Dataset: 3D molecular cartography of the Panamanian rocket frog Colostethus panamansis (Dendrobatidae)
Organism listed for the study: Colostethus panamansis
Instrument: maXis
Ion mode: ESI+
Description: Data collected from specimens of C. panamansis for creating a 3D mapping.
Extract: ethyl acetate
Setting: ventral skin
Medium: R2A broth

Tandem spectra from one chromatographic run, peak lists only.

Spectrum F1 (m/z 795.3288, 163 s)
115.0376,7
116.0702,9
127.0414,5
129.0539,6
133.0487,8
139.0372,8
145.0488,10
147.0651,11
157.0573,6
163.0603,21
173.0939,15
175.0606,100
176.0613,9
193.0719,59
194.0735,4
208.0587,4
225.0784,6
226.0771,9
255.0939,6
267.0848,13
279.1108,4
285.0973,6
292.1023,13
303.1137,5
309.1173,12
339.1261,12
454.1477,5
622.0319,18

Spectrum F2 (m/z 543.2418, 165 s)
128.0700,27
130.0863,11
187.1075,17
218.1065,15
225.1247,15
229.1148,16
237.1268,12
238.1012,15
241.1139,12
253.1160,32
255.1343,19
257.1282,14
283.1231,13
301.1332,11
319.1328,15
343.1667,18
361.1554,12
363.1583,12
436.2028,21
441.1917,19
445.1835,11
454.1768,11
457.9390,11
463.1885,100
464.1938,29
481.1992,39
486.2169,11
541.2382,12

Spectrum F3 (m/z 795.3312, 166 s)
95.0174,6
111.0445,9
115.0391,10
129.0571,9
147.0650,7
157.0475,7
158.0571,8
163.0555,11
163.0812,6
173.0905,7
174.8954,5
175.0582,100
176.0577,10
193.0697,64
213.1231,7
267.0870,11
274.0973,6
292.1005,10
303.1066,7
325.1024,6
339.1306,8
419.1934,7
454.1525,6
500.5508,7
616.2403,7
622.0351,30
743.3604,6
763.3084,6

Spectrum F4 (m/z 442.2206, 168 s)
98.0960,4
118.0851,10
122.0615,4
127.0420,14
130.0894,6
142.0896,5
150.0893,5
162.1048,3
196.0964,12
198.1167,9
202.1118,3
216.1232,72
217.1255,7
226.1124,4
234.1300,12
234.9928,3
235.1295,5
244.1173,58
245.1208,7
262.1288,100
263.1306,16
264.1358,3
309.9283,3
360.1665,4
378.1683,6
388.1514,5
406.1675,4
424.1808,10

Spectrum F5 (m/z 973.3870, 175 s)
127.0443,4
145.0497,37
146.0526,8
163.0055,5
163.0609,61
164.0686,6
199.0593,5
214.1170,4
227.1020,6
246.1283,5
258.0901,5
289.1034,11
322.1212,5
325.1141,100
326.1125,7
356.0694,4
417.1622,4
487.1978,5
576.2292,4
583.1362,5
588.5851,5
683.2281,5
744.2267,4
754.6562,5
855.4028,4
861.5897,4
915.7433,4
941.5850,5

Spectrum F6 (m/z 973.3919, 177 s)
127.0368,18
145.0501,59
146.0510,6
149.0495,4
163.0610,45
164.0665,6
171.8449,5
185.0450,4
217.0870,5
257.0623,4
289.0904,18
290.0898,8
299.1449,3
318.0043,3
325.1119,100
326.1162,3
327.1168,9
387.9685,3
423.7385,5
455.2199,4
514.2422,4
520.9724,5
613.2651,4
677.1816,4
763.1119,4
785.3181,4
969.4393,4
971.3514,5

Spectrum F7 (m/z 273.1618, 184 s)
95.0858,4
112.0446,5
113.0780,5
114.0564,4
116.0721,18
117.0798,6
123.0672,5
131.0664,5
132.0721,5
135.0883,4
142.0882,12
144.0660,100
145.0719,9
146.0717,5
151.0856,4
167.9227,5
168.0978,6
174.1042,5
179.0830,5
182.0928,4
184.0587,4
184.9376,5
197.0974,6
202.9693,6
204.9376,6
209.1252,6
211.1445,4
258.9732,6

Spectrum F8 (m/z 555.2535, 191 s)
112.0494,5
142.0874,59
179.1179,6
180.1045,7
188.0908,19
200.0614,5
296.1009,14
309.1001,6
314.0978,18
337.1939,8
349.1592,5
357.1519,9
376.1530,6
442.1925,6
465.9596,5
483.1846,18
484.1824,8
500.1823,21
501.1896,100
502.2038,21
503.1963,9
518.2090,10
519.2037,52
520.2115,15
521.1934,6
536.2130,14
537.2164,39
538.2088,10

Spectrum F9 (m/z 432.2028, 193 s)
109.0638,3
110.0620,3
128.0724,3
145.0592,10
155.0814,3
173.0582,10
181.0974,4
189.0863,100
190.0899,3
191.0841,3
199.1086,5
207.0777,3
215.1136,4
216.0943,4
224.0789,3
239.1020,5
240.0334,3
251.1057,5
254.1129,4
255.1250,3
258.1594,6
260.1189,4
297.1199,3
323.1786,3
328.1030,3
344.0987,3
387.1989,4
416.1732,4

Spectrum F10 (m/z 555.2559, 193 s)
112.0512,5
128.0676,6
130.0846,5
142.0868,23
186.0701,8
188.0921,19
244.0947,6
263.9519,6
283.1312,8
306.1448,5
313.1100,14
314.1051,7
339.1501,7
350.1237,5
387.1542,5
434.1732,5
437.4633,5
441.1721,6
483.1788,16
500.1986,27
501.1852,100
502.1930,32
518.1990,12
519.1442,5
519.1984,35
520.2012,13
537.2186,23
538.2181,6

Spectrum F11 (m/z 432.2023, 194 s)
114.0515,3
145.0631,13
171.0876,3
173.0556,22
174.0570,4
183.1242,3
189.0869,100
190.0942,10
198.0847,3
199.0712,4
199.0999,3
203.0975,4
207.1116,3
209.1228,5
211.0704,3
229.1008,4
231.1010,3
260.1227,4
284.1657,3
285.1290,3
287.0903,4
328.1335,3
362.4219,3
367.1825,3
380.1337,3
387.1927,4
396.2242,3
402.2368,3

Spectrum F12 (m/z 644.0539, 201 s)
97.0307,12
112.0285,8
112.0519,65
119.0341,9
137.0418,15
145.0471,14
184.0714,8
203.1154,8
213.1013,8
243.1363,13
261.0564,8
281.0869,8
321.0782,17
331.6502,8
347.0869,21
352.6804,9
363.0814,10
462.4691,11
467.1541,10
467.1947,14
483.1312,23
484.1316,17
486.5234,8
509.1443,100
510.1468,26
527.1475,23
547.9970,8
557.6071,8

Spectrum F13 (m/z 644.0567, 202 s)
112.0483,9
119.0316,11
127.1287,4
137.0462,12
145.0513,8
159.0249,5
185.0419,5
222.1111,4
246.1062,4
321.0763,8
324.0659,5
324.1393,6
341.1325,5
347.0901,15
354.1347,5
396.2162,4
407.1176,8
467.1461,4
483.1304,47
484.0829,4
484.1304,7
509.1482,100
510.1508,23
527.1616,9
528.1615,5
534.4872,4
553.1385,4
611.2424,4

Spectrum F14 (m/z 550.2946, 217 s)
125.0655,12
175.1030,11
179.1135,27
201.1091,10
207.1252,12
209.1297,96
210.1313,10
238.1493,17
283.1569,10
286.1084,11
304.1667,49
305.1662,11
316.1613,10
334.1738,26
352.1810,13
365.0979,10
365.1486,10
394.1956,12
395.1965,11
436.2097,23
475.5276,10
478.2222,22
496.2299,36
497.2567,13
514.2420,100
515.2361,23
532.2501,31
548.0406,11

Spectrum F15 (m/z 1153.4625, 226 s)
145.0504,15
163.0579,20
163.1156,5
247.0798,4
271.0875,6
291.1106,4
309.1561,4
325.1152,100
326.1149,12
327.1142,6
355.1470,4
385.1548,5
416.1895,4
436.1436,4
444.2102,5
447.2054,4
452.1368,4
479.1878,4
487.1640,24
605.3264,4
629.2061,5
671.2377,4
683.2693,4
770.1547,5
952.9854,5
1013.3130,4
1021.4081,5
1069.1506,5

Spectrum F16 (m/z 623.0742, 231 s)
274.9329,4
287.9462,4
289.9440,8
290.9276,5
291.9382,4
331.9530,13
333.9479,5
351.9591,8
352.9449,5
353.9555,5
373.9642,5
393.9712,26
395.9658,5
413.9762,15
415.9717,14
455.9871,20
457.9821,6
475.9931,24
477.9882,39
478.9893,5
540.0055,100
541.0105,12
558.0167,31
559.0185,4

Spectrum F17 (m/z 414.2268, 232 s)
108.0502,6
110.0723,7
127.0836,7
139.0871,6
145.0665,6
147.0788,7
155.0832,8
165.0771,6
181.0997,6
189.0862,100
190.0835,7
195.1110,13
211.1090,14
230.1045,6
240.0993,11
241.1262,11
245.1134,9
250.1339,7
262.1338,6
263.1003,8
274.1053,10
286.1408,47
287.1552,8
324.1846,6
344.0545,7
364.1892,6
394.1746,7
396.1839,9

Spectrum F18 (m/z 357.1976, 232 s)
119.0675,9
127.0854,9
141.0668,6
143.0815,19
155.0786,17
171.0780,15
179.0774,6
187.1074,100
188.1108,6
194.0785,8
201.0792,7
220.9042,7
224.1055,6
227.1070,10
243.1237,9
244.1281,39
268.1214,7
271.1330,8
286.1431,8
287.0559,6
295.1298,7
314.0812,7
319.1610,7
331.2058,6
332.1074,7
340.1488,8
355.2203,7
355.2935,8

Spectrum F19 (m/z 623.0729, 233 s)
269.9366,6
287.9485,4
289.9425,9
290.9263,6
311.9478,4
329.9612,5
331.9528,16
351.9598,11
353.9583,5
371.9660,4
373.9645,5
393.9705,21
395.9681,4
413.9776,16
415.9718,15
455.9847,20
457.9813,6
475.9949,20
477.9897,39
478.9865,4
540.0063,100
541.0081,14
558.0176,35
559.0180,4

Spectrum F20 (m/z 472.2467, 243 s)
102.0559,18
112.0832,35
113.0707,21
115.0831,20
125.0689,20
148.0601,38
156.0824,19
159.0751,20
170.0469,30
181.0996,22
183.0885,18
205.0788,51
206.0861,18
209.0912,100
211.1072,19
226.1204,21
228.0865,21
231.1414,20
240.1439,56
251.1108,51
265.1231,23
268.1346,46
326.1521,26
341.1567,18
343.1649,95
344.1549,27
417.9558,19
426.1222,18

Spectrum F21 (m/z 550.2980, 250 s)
169.0538,14
179.1185,26
181.1362,13
207.1100,21
209.1260,47
226.1616,10
238.1581,25
268.1658,10
292.1596,12
304.1634,65
307.0318,11
307.1422,10
317.1710,9
356.2083,9
370.1981,10
372.1905,18
412.2100,17
436.2076,27
466.2166,10
478.2134,16
496.2272,42
497.2371,26
514.2363,98
515.2219,20
532.2515,100
533.2548,22
534.2679,10
548.0607,10

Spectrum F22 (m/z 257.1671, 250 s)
100.0760,58
113.0352,4
122.0351,5
127.0368,5
128.0697,100
129.0749,12
136.0756,5
141.9401,4
142.0856,22
143.0861,6
159.0810,5
161.9821,6
163.0379,5
164.0767,6
169.0924,4
172.9976,4
195.0867,4
202.9685,6
210.9744,4
211.1423,17
213.0914,11
214.9523,4
224.0492,4
237.0706,5
238.1247,4

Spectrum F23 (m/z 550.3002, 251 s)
125.0670,13
127.0396,10
142.0865,10
166.0991,10
179.1137,18
207.1132,23
209.1293,54
226.1559,12
238.1562,48
268.1707,10
304.1627,42
305.1672,21
316.1607,10
334.1686,9
352.1855,15
358.1730,8
372.1872,13
389.2170,9
394.2040,10
434.6901,13
436.2121,9
493.9956,11
496.2235,36
497.2287,11
514.2401,100
515.2433,17
532.2473,73
533.2617,17

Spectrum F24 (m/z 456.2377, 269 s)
106.0596,7
127.0872,11
128.0686,9
130.0487,7
143.0796,29
154.0876,7
155.0803,34
156.1251,8
163.0764,8
171.0777,26
181.0999,7
188.0968,8
189.0873,100
190.0846,15
211.1079,10
220.0677,7
259.1421,13
268.1247,8
275.1534,7
279.0986,11
286.1399,52
302.1386,7
335.8971,8
339.0457,7
343.1601,9
362.1536,7
373.1816,12
399.1784,7

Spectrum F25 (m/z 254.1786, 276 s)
97.0697,1
98.0604,11
112.0869,2
122.0959,3
125.0710,12
126.0755,2
130.0949,1
134.0936,1
149.1061,1
150.0945,2
153.0621,1
154.0753,3
164.1132,1
166.1329,7
167.1175,54
168.1239,2
176.1228,1
177.0987,1
194.1298,35
195.0735,1
195.1133,100
196.1171,16
197.1196,2
202.9659,1
220.1075,3
221.1095,1
237.1343,5

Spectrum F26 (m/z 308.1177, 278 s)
98.0594,10
110.0747,6
111.0433,11
113.0439,9
118.0491,9
126.0573,7
127.0624,6
128.0701,7
140.0680,13
144.0659,100
145.0740,10
146.0408,7
147.0475,6
148.0676,8
154.0415,9
155.0506,6
170.0745,6
186.0754,13
188.0620,11
188.9325,6
191.0594,8
205.0771,6
211.1425,7
228.0891,9
231.8777,6
246.0919,16
262.9037,8
265.8999,8

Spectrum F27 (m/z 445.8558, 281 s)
130.0555,7
140.0357,6
152.0684,8
160.0784,6
165.0637,8
168.0628,10
185.0961,12
190.1197,7
205.9379,6
226.1256,7
234.9068,7
241.1192,10
247.8848,6
249.0848,7
249.8706,36
250.8810,21
265.8941,6
267.8832,53
268.8876,43
270.9310,10
285.8945,100
286.9083,23
287.9041,8
288.9062,7
288.9457,11
311.8363,10
348.1581,7
365.8587,25

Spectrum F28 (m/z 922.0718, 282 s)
136.9383,15
234.9193,8
250.2678,9
252.9100,8
268.0801,8
321.1545,9
338.8983,11
348.8649,18
350.8972,47
350.9714,8
365.8606,11
368.8914,10
379.6594,11
382.6543,10
416.2044,8
430.8634,100
434.1916,10
435.6976,8
443.8321,16
445.8344,14
446.8294,15
528.8125,9
532.8248,9
543.8002,10
626.2234,9
680.2992,13
701.3242,8
790.0171,7

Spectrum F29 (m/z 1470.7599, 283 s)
98.9823,19
185.0882,5
196.9601,86
213.9861,3
283.0670,4
294.9388,100
296.9406,3
370.1930,3
381.0413,4
392.9186,62
409.9472,3
490.8896,85
492.8906,9
556.6698,3
588.8683,66
590.8621,4
681.3127,3
686.8444,29
784.8281,27
786.3478,3
786.8231,4
870.9158,3
882.7928,5
882.8325,5
980.7755,10
1078.7506,6
1176.7321,8
1372.6630,3

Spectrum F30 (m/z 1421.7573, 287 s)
98.9832,9
176.9499,4
187.0119,4
196.9608,100
198.9609,4
294.9388,78
339.0277,5
392.9161,79
394.9188,4
414.1917,3
437.0734,4
479.0093,5
490.8937,38
492.8928,3
534.9850,4
588.8625,39
633.2557,3
641.7800,8
686.8470,21
688.8641,7
772.9655,3
784.8200,14
882.8023,11
935.7078,5
980.7652,13
1078.7539,4
1078.7991,8
1176.7185,5

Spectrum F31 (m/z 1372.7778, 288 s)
98.9820,4
116.0109,3
137.0438,3
185.0942,2
196.9629,62
198.9654,2
279.0502,2
294.9389,100
296.9423,5
392.9171,81
393.9207,2
394.9289,3
409.9501,3
489.8261,2
490.8951,53
492.9037,3
588.8702,29
589.8815,2
590.8640,4
592.7314,2
686.8436,15
735.5731,2
784.8257,8
882.7152,2
882.8019,4
958.4329,2
980.7801,5
1078.7632,3

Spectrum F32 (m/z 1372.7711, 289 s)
98.9859,8
104.1214,3
196.9615,69
294.9394,81
295.9636,2
296.9500,3
388.2202,3
392.9158,100
394.9249,4
430.9196,2
490.8344,2
490.8912,66
490.9798,3
586.0381,2
588.8725,43
590.8585,3
686.8430,32
688.8382,3
784.6324,3
784.8374,12
786.8285,3
796.2888,2
812.8297,2
882.7764,3
980.7501,3
980.7866,3
1071.2966,3
1274.7322,2

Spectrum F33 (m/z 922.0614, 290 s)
116.9938,11
136.9384,12
270.9322,9
289.0808,6
316.9230,7
332.8960,13
334.1531,8
350.8936,67
356.9028,7
423.0729,7
430.8606,100
434.6756,6
448.8882,7
483.0365,8
528.8425,17
532.0875,7
566.2702,7
578.2395,7
677.9912,9
789.9967,15

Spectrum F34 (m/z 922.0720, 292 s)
196.9713,8
240.9247,11
316.9112,7
324.0602,7
332.8376,8
332.8899,21
338.9015,7
350.8960,73
368.9070,12
382.2141,10
416.8763,8
428.1914,6
430.8615,100
430.9738,7
436.1969,8
448.8718,20
487.1443,7
526.1284,9
528.8410,16
534.7969,12
577.2338,9
918.7124,7

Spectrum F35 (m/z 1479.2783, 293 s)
196.9609,100
294.9405,75
299.2365,9
311.9675,12
392.9131,52
394.9237,8
414.8831,11
490.8947,33
492.8913,10
507.9090,16
512.8726,12
588.8698,27
605.8731,8
605.9130,9
610.8405,11
686.8472,10
708.8484,13
784.8308,16
801.8527,13
806.7916,10
882.8043,23
890.6240,10
893.9243,8
899.8130,7
904.8000,8
980.7748,10
1095.7897,13
1198.7303,8

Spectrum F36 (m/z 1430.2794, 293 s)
98.9831,19
196.9612,100
198.9672,5
294.9377,65
392.9156,59
409.9420,15
414.8969,13
490.8952,25
507.9178,7
512.1660,5
545.8259,5
548.8550,5
588.8607,9
605.8976,14
610.8058,5
641.7789,6
646.1485,5
686.8441,14
703.8777,13
784.8388,19
801.8469,6
875.0678,5
882.7986,9
899.8171,6
901.8255,5
906.7615,5
997.7991,7
1095.8115,9

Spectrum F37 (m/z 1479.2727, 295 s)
98.9809,9
196.9605,100
198.9594,5
201.0829,6
213.9918,5
294.9367,34
316.9218,10
392.9164,26
409.9411,10
414.8840,9
490.8904,45
498.8785,5
588.8633,15
589.8690,6
596.8644,6
605.8884,9
610.8633,7
612.8505,6
686.8517,12
703.8597,5
708.7988,7
796.6659,5
801.8394,8
882.7871,12
899.8092,13
1078.7709,5
1147.8064,5
1193.7284,5

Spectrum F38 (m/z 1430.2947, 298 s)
196.9606,100
201.0896,10
294.9385,42
362.1120,6
392.9188,29
409.9333,14
414.8972,13
483.1692,5
490.8997,16
491.9282,7
507.9240,17
588.8652,13
605.9033,7
641.7869,6
686.8476,29
699.3932,7
703.8788,14
747.7912,7
784.8171,9
808.7695,7
838.0507,6
880.8154,7
882.8016,12
899.8220,8
904.7786,10
980.7798,10
1078.7372,8
1095.7805,6

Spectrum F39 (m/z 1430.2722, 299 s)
196.9619,100
198.9694,6
201.0876,18
213.9941,7
294.9377,64
392.9176,31
490.8997,13
507.9446,6
543.8040,8
588.8655,18
605.9017,7
610.8397,12
612.8497,6
616.8876,6
626.8204,6
641.7827,6
686.8516,17
784.8101,9
801.8427,9
806.7924,8
844.7308,9
882.7824,6
895.6108,7
899.8220,8
904.8229,5
906.7306,6
943.5560,6
1095.7645,10

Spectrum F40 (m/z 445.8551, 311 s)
152.0524,12
174.0872,9
177.0883,7
190.9606,7
202.0845,7
240.1279,7
247.1243,9
249.8808,35
264.0272,9
264.0551,7
265.8853,8
267.8827,42
268.8905,24
270.9438,9
276.1558,7
279.1391,8
285.8955,100
286.9016,10
297.0511,7
300.1500,7
310.0809,7
314.1110,11
328.0767,9
347.8485,43
350.8963,8
365.8580,41
403.6956,7
412.1932,7

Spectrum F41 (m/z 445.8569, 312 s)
98.9868,6
139.0891,7
162.0734,5
175.1201,6
177.1137,5
198.1195,5
216.1282,5
231.0897,5
249.8711,26
250.8825,28
252.1318,7
252.9160,6
264.0309,11
265.0217,5
267.8848,46
268.8867,13
270.9311,14
285.8939,100
286.9043,12
288.9046,7
288.9357,6
316.1235,5
328.0538,7
347.8543,12
357.1392,5
365.8591,12
411.1685,7
423.2298,5

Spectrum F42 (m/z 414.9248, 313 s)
120.9664,100
127.0746,4
138.9748,12
140.0684,3
141.1014,6
149.0614,19
169.0682,4
169.0996,5
172.0777,3
173.1238,3
174.9860,3
189.0851,4
201.0311,3
211.1048,4
218.9478,12
238.9316,6
244.1235,5
245.1279,3
254.9424,5
255.9492,7
256.9384,15
274.0757,4
284.1228,3
294.1469,4
318.8955,3
336.9092,3
355.6531,4
369.1700,3

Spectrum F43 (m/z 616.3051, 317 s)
102.0530,34
127.0459,32
147.9488,31
172.9527,41
192.1120,56
243.0178,32
261.0278,35
275.1395,56
282.1088,32
292.9402,36
304.1701,35
317.1713,38
318.8985,39
322.8346,54
323.8483,35
326.8423,40
336.9128,68
339.0278,42
350.9030,32
361.7741,35
416.8713,39
416.9062,39
450.7085,38
460.2589,37
540.0049,61
580.2565,84
598.2395,63
598.2868,100

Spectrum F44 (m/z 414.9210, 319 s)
112.0734,6
120.9663,100
130.0842,4
138.9752,8
141.1052,4
149.0599,13
156.0637,5
156.0845,5
183.0300,4
190.9653,8
201.9891,6
205.0901,4
209.0643,5
218.9384,7
223.1394,4
236.1168,4
236.9366,4
238.8807,5
238.9359,8
244.1229,4
245.1317,5
254.9514,26
256.9458,13
283.1142,5
301.1510,7
318.8989,8
336.9043,12
358.8361,8

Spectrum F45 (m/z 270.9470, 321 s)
96.0422,6
97.0294,6
108.0839,8
113.9662,6
114.0515,5
133.0660,5
136.9317,57
139.0018,7
140.0363,5
147.0446,6
152.0824,9
154.9408,37
162.0491,5
166.9457,8
172.8150,6
172.9532,45
173.0934,10
185.9250,6
190.9630,100
192.9710,5
197.1310,7
208.9731,26
215.1795,5
234.9097,31
238.0653,8
250.8937,7
252.9190,28
269.1381,7

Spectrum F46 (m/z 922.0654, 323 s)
187.0677,18
252.9145,20
261.0393,20
288.9084,20
332.8903,19
338.9041,25
350.8986,68
368.9001,22
416.8591,24
430.1325,23
430.8630,100
432.2601,21
433.1205,18
433.9537,60
436.8658,30
441.3166,28
452.6704,25
484.2522,28
522.1161,25
533.8444,28
629.1030,20
629.2089,21
693.3313,18
730.2916,28
788.6840,20
789.9962,26
790.9716,21
824.3585,20

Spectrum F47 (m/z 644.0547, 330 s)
120.0797,6
129.1061,5
151.8326,5
214.1097,5
246.0622,4
249.8676,5
250.8778,6
267.8836,8
268.8958,5
272.8896,4
285.8307,7
285.8926,17
347.8515,30
348.8510,10
356.0335,4
365.8601,100
368.8664,8
421.6938,4
423.1960,4
445.0728,6
445.8279,15
447.2042,5
460.2051,5
495.6581,4
497.6905,4
548.5120,4
570.1553,4
580.5095,4

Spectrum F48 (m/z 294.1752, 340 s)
100.0339,7
112.0404,9
116.1041,5
119.0478,8
132.0741,6
136.0735,10
138.0549,12
141.0423,5
156.0647,11
161.0651,16
171.1121,5
194.1153,7
198.1129,6
199.1199,16
201.1014,5
205.1010,5
206.1212,5
212.1266,22
213.1330,11
230.1373,100
231.1409,15
248.1593,9
248.9012,5
250.1034,6
258.1296,13
276.1453,23
276.8743,6
277.1443,17

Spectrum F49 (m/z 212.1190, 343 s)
102.9403,7
116.9854,6
125.0185,9
125.0696,100
126.0737,21
136.0863,6
153.0601,6
154.0677,17
158.0934,8
158.9249,5
164.0729,6
166.9485,12
192.0663,7
195.0527,7
195.0774,54
201.9582,8
206.9359,6

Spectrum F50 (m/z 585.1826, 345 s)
97.0320,6
98.9844,17
104.0515,6
110.0628,5
127.0387,100
127.1170,5
132.0827,5
141.0485,6
198.0811,6
207.0020,19
225.0164,63
226.0202,6
243.0218,16
243.1604,5
245.1434,6
275.9977,7
280.0877,5
303.9854,6
339.1681,5
346.0955,5
390.8020,5
393.9052,5
407.1316,5
407.2103,7
475.9827,8
543.0330,8
546.2261,7
558.0202,48

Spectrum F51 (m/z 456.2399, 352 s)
116.0585,9
120.0751,8
120.9676,9
127.0404,9
132.0975,13
143.0558,21
144.1012,19
151.0457,9
156.0713,8
164.1063,10
173.0930,9
189.0856,12
194.1199,10
210.1098,26
212.1327,14
230.1398,58
248.1445,13
258.1310,66
259.1410,22
275.1390,11
276.1435,100
277.1389,25
283.0077,9
286.1453,10
294.1367,8
370.1760,10
371.1714,10
392.1822,13
